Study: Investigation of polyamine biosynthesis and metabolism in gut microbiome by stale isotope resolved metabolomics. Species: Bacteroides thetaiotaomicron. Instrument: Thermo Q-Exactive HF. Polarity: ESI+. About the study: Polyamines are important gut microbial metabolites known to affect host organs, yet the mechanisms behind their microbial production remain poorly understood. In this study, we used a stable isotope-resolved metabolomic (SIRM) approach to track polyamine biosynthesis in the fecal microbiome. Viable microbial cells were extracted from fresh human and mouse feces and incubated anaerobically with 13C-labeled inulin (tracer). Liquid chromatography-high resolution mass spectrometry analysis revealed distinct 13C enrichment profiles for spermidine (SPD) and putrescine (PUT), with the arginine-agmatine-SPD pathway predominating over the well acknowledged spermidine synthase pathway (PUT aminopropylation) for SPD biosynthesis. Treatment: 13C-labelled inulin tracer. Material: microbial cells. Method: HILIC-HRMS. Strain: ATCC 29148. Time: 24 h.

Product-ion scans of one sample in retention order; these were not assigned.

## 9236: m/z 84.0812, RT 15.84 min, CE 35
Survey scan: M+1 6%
strong (>30%): 84.0813
medium (5-30%): 56.0502
weak (<5%): 67.0549 55.0550

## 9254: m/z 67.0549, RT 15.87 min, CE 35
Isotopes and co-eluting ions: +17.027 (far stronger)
strong (>30%): 67.0549 65.0393
medium (5-30%): 64.9477 64.9457 62.6720 62.5558 60.0919 58.7767 51.9510

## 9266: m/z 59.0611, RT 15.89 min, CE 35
strong (>30%): 59.0611

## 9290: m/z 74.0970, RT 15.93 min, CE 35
strong (>30%): 74.0971
weak (<5%): 67.5560 67.5152 64.9256 64.9057 60.9814 56.0503 51.4473

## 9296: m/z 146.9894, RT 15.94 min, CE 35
strong (>30%): 130.0864 84.0814
weak (<5%): 129.1026 85.0848

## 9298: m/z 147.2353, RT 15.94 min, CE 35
strong (>30%): 130.0864 84.0814
weak (<5%): 131.0898 85.0847

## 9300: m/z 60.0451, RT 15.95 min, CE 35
strong (>30%): 59.0611
medium (5-30%): 60.0452
weak (<5%): 60.0815 60.0645 60.0564

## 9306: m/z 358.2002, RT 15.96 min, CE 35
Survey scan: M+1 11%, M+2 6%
strong (>30%): 212.0950
weak (<5%): 213.0988 191.0768 90.0918

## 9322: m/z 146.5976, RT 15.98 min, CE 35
strong (>30%): 130.0863 84.0813
weak (<5%): 129.1023

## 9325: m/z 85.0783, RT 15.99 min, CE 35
strong (>30%): 56.0502
medium (5-30%): 67.0549 57.0536 55.0550

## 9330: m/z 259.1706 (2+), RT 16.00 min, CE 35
strong (>30%): 389.2396 214.1299 199.1077 183.1129 155.0815 100.0761 84.0813
medium (5-30%): 259.1711 250.1655 241.1293 200.1111 197.1032 195.1236 181.0967 169.0970 129.1021 129.0183 107.5996

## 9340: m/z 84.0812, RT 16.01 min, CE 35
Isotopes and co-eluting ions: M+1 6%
strong (>30%): 84.0813
medium (5-30%): 56.0502
weak (<5%): 67.0548 55.0550
